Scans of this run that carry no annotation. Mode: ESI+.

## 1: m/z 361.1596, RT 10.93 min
151.0025 1000
130.9962 932
170.9909 889
185.0065 867
140.9841 797
191.0001 789
164.9931 707
142.9949 673
211.0213 653
154.9966 607

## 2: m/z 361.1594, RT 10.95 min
188.9995 1000
140.9807 936
166.9982 935
154.9967 713
164.9920 653
185.0041 647
176.9895 625
179.0074 621
170.9902 599
177.0159 583

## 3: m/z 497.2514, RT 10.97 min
497.2506 1000
156.9616 651
465.2243 323
184.0674 235
466.2321 190
343.1862 132
495.2281 127
373.8995 122
103.0653 121
495.3353 121

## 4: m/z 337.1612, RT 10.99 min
170.9912 1000
142.9986 969
167.0316 676
174.9872 676
185.0056 676
130.9977 577
154.9966 557
189.0012 467
164.9934 403
184.9810 399

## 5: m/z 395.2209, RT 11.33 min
174.9907 1000
170.9927 711
189.0042 705
158.9934 682
173.0082 540
185.0094 470
199.0270 420
313.1646 411
145.0170 377
367.1994 372

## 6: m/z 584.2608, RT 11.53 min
299.1375 1000
286.1299 225
300.1419 201
584.2573 60
227.1165 43
287.1339 31
271.1415 31
269.1041 29
301.1501 26
285.1257 20

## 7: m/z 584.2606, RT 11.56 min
299.1378 1000
300.1420 228
286.1307 186
584.2602 60
297.1236 50
287.1346 47
301.1421 42
271.1406 31
269.1024 26
226.1058 25

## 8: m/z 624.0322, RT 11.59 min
622.0287 1000
540.0044 137
477.9887 49
558.0154 44
393.9696 35
475.9926 33
455.9853 30
413.9748 28
624.0339 23
415.9700 23

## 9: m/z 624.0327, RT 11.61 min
622.0289 1000
540.0052 107
477.9885 43
558.0137 33
393.9696 28
455.9868 24
475.9913 23
624.0306 22

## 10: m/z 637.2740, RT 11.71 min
581.2143 1000
337.0071 611
525.1567 446
393.0659 409
637.2733 347
582.2145 294
526.1570 156
147.1087 112
394.0734 96
583.2204 90

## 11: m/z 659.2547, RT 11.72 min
659.2532 1000
391.1482 53
198.0255 46
351.2232 43
569.4144 43
345.1792 41
256.0425 38
430.0463 38
109.0993 36
184.0064 35

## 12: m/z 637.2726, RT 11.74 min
581.2137 1000
393.0666 521
337.0067 503
525.1537 433
582.2156 378
637.2719 300
526.1557 160
239.0350 115
394.0685 110
583.2208 103

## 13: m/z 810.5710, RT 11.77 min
184.0651 1000
627.5000 207
146.9753 122
625.4883 93
185.0684 90
207.9874 74
628.5114 68
662.5049 67
341.3047 61
351.1464 59

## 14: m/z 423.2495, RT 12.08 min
174.9893 1000
189.0055 809
173.0098 713
170.9934 704
184.9843 619
158.9938 603
195.0687 600
185.0084 544
181.0503 501
203.0183 491

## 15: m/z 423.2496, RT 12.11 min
170.9928 1000
189.0058 844
173.0101 772
158.9932 771
174.9891 589
341.1975 582
184.9851 566
190.9998 565
199.0273 551
156.9783 459

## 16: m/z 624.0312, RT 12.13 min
622.0286 1000
540.0048 155
477.9877 56
558.0139 48
455.9865 33
393.9694 32
475.9921 28
624.0317 24
415.9716 24
413.9752 22

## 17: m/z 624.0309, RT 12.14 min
622.0285 1000
540.0045 125
477.9876 44
558.0150 40
455.9862 35
393.9689 35
475.9923 34
624.0316 22
413.9764 21
415.9716 20

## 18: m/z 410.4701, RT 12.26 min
410.4688 1000
185.0800 101
169.0231 81
215.2525 75
365.1942 72
184.0760 71
313.7947 71
173.9929 70
301.1499 70
191.0042 66

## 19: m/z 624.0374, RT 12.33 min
622.0347 1000
540.0105 109
477.9926 48
558.0209 43
475.9962 30
455.9907 28
415.9754 25
393.9741 24
541.0123 23
331.9569 22

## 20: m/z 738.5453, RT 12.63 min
738.5486 1000
184.0727 708
185.0754 172
186.0750 69
374.2564 54
341.2988 49
523.6739 49
155.0041 49
476.3412 49
728.3657 46

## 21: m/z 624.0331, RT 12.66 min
622.0292 1000
540.0054 144
477.9887 62
558.0167 46
393.9692 39
455.9856 32
624.0332 29
475.9920 28
331.9516 22
541.0082 20

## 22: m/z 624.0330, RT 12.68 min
622.0291 1000
540.0058 114
477.9889 52
558.0165 42
393.9693 27
624.0332 27
475.9935 24
455.9870 21
415.9725 20

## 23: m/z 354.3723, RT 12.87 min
354.3729 1000
284.2943 466
184.0720 264
264.2643 243
230.1363 234
265.2679 122
197.8809 107
125.0019 105
133.1044 105
172.1689 104

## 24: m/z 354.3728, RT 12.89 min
354.3733 1000
284.2920 541
184.0731 220
148.0888 161
264.2665 122
230.1398 120
315.3180 114
135.1186 107
273.2163 107
285.3337 100

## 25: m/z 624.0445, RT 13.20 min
622.0415 1000
540.0171 117
477.9981 61
558.0261 57
455.9954 37
393.9774 30
476.0023 29
624.0464 27
415.9780 24
413.9832 23

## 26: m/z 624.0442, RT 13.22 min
622.0412 1000
540.0161 132
477.9990 64
558.0264 57
476.0025 37
455.9947 32
393.9787 30
624.0470 27
415.9793 25
413.9837 23

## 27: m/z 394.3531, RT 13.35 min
394.3539 1000
134.0981 171
323.2665 40
135.1025 25
322.2590 22
324.2677 10
106.0650 10
119.0747 6
282.2234 6

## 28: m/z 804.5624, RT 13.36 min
184.0756 1000
621.4954 227
146.9846 201
804.5630 174
745.4849 146
622.4999 115
746.4880 76
599.5095 56
314.2764 55
600.5069 53

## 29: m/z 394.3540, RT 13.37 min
394.3541 1000
134.0987 171
323.2642 42
322.2564 16
135.1021 15
324.2675 8

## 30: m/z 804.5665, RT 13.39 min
184.0766 1000
621.4947 375
146.9834 222
804.5648 205
745.4907 173
622.5021 116
184.1080 79
600.5159 78
746.4953 78
599.5165 73

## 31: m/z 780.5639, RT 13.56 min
184.0762 1000
146.9834 205
780.5613 184
597.4932 157
721.4890 89
185.0797 75
598.4948 51
722.4878 48
575.5115 42
576.5100 30

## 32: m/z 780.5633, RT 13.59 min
184.0763 1000
597.4916 188
146.9842 188
780.5626 181
598.5034 86
721.4875 84
575.5133 71
185.0789 60
722.4885 55
576.5084 46

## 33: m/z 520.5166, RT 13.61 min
264.2732 1000
250.2576 411
265.2754 266
252.2746 184
253.2751 85
256.2691 84
327.2665 83
502.3530 81
282.2837 79
461.2696 76

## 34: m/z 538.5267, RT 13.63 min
264.2727 1000
265.2760 183
282.2834 160
252.2725 126
283.2871 31
253.2757 27
520.5157 26
256.2672 21

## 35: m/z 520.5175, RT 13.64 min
264.2724 1000
265.2755 278
282.2833 231
252.2723 209
250.2570 96
283.2871 69
149.1340 29
253.2771 29
266.2765 27
214.9913 26

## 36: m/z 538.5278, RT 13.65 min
264.2731 1000
265.2758 213
282.2831 143
252.2724 113
283.2870 39
520.5176 30
253.2748 25

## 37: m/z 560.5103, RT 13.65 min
560.5109 1000
184.0748 62
520.3911 40
539.3980 39
259.2371 38
114.0148 36
335.1346 35
157.1003 35
545.4442 34
199.0242 34

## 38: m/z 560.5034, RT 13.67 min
560.5045 1000
160.9717 65
527.4930 54
356.0853 53
285.1616 50
433.2749 47
378.2196 42
520.2908 42
554.6882 41
558.4819 41

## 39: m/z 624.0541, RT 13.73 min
622.0498 1000
540.0231 131
478.0045 45
558.0347 40
393.9825 29
456.0017 27
624.0535 26
476.0092 25
415.9844 24

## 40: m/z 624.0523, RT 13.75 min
622.0486 1000
540.0222 121
478.0041 50
393.9826 40
558.0341 39
476.0081 35
624.0520 30
415.9823 28
456.0005 23

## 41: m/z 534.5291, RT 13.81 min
264.2723 1000
282.2832 176
252.2730 106
265.2780 36
256.2661 28
96.0832 25
137.1373 21
265.2516 21

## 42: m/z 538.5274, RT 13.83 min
264.2729 1000
265.2767 192
282.2840 188
252.2727 125
256.2667 44
522.5309 42
253.2756 36
284.2984 35
520.5134 34
266.2844 33

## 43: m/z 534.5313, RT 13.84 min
264.2728 1000
282.2819 231
252.2734 114
520.5128 49
256.2673 25
236.2377 24
265.2730 23
251.2157 21
264.2279 20

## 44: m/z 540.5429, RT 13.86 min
264.2727 1000
265.2766 247
282.2841 154
252.2732 130
284.2987 69
522.5313 69
283.2880 63
256.2656 52
266.2847 51
253.2750 42

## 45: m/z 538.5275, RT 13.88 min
264.2729 1000
265.2761 211
282.2834 188
252.2724 97
522.5308 81
284.2975 70
256.2683 44
266.2851 39
283.2861 36
520.5161 25

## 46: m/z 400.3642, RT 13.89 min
400.3643 1000
184.0748 182
119.9613 127
298.2000 127
397.9820 127
133.9763 121
183.1214 121
130.9644 114
163.0734 112
201.0288 112

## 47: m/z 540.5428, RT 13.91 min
264.2730 1000
265.2770 221
282.2838 142
252.2717 92
284.2976 71
522.5323 70
256.2676 47
266.2802 39
253.2763 33
283.2872 27

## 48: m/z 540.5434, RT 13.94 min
264.2730 1000
265.2753 283
282.2839 247
252.2732 166
266.2816 63
284.3001 54
283.2908 53
256.2662 50
522.5339 48
523.5399 46

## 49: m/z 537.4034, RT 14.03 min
264.2721 1000
537.4026 311
252.2748 213
535.3321 181
283.2903 174
282.2845 135
265.2762 121
284.2939 97
198.2317 94
109.1036 86

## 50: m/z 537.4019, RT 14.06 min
264.2732 1000
537.4030 710
535.3328 405
282.2867 252
283.2821 201
327.2371 164
282.1815 148
283.3280 148
148.0849 142
504.5134 130

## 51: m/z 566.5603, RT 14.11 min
264.2726 1000
282.2850 316
265.2766 264
252.2751 184
236.2421 140
224.2411 93
284.2931 89
253.2801 85
283.2864 81
563.3864 80

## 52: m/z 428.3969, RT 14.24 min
428.3953 1000
175.0384 91
283.2618 88
171.9437 86
244.1724 86
195.0960 81
154.9729 75
255.0622 70
412.7059 68
205.0229 67

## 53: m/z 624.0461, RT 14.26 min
622.0414 1000
540.0166 171
477.9998 66
558.0286 64
455.9954 34
393.9771 33
476.0028 32
413.9838 30
624.0446 29
415.9811 28

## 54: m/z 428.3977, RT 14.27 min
428.3985 1000
283.0612 82
233.0798 75
181.0485 74
115.0832 70
121.0243 69
158.9635 69
60.0219 64
398.3481 62
338.1738 61

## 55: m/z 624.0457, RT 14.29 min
622.0421 1000
540.0174 142
478.0003 55
558.0278 54
476.0046 47
413.9854 41
393.9795 33
415.9821 29
455.9974 25
624.0475 24

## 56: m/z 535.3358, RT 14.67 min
535.3367 1000
533.3337 147
532.3437 109
471.1837 101
488.3331 90
338.0804 88
163.1178 85
353.2466 85
243.0929 84
126.0309 81

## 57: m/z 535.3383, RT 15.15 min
535.3401 1000
533.3466 206
175.0372 139
533.4182 129
264.2730 127
445.3117 118
487.3335 118
162.0542 112
238.1631 106
302.2224 106

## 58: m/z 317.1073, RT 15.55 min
317.1076 1000
151.9328 111
135.9235 105
199.0694 104
235.8433 98
237.0934 98
315.1722 92
269.1116 89
315.1336 85
207.1053 83

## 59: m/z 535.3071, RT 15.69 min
535.3105 1000
533.4002 160
307.0018 130
141.1601 118
533.3111 111
147.0150 110
314.0527 106
417.3042 106
355.2426 103
533.4586 101

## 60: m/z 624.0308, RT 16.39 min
622.0291 1000
540.0048 129
477.9878 41
558.0167 39
475.9930 27
624.0328 26
393.9702 26
455.9870 26
413.9764 23
331.9519 22

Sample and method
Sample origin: Homo sapiens
Instrument: maXis
Sample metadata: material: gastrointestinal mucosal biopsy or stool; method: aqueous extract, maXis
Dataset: Human dataset
Tags: Human, Gastrointestinal tract
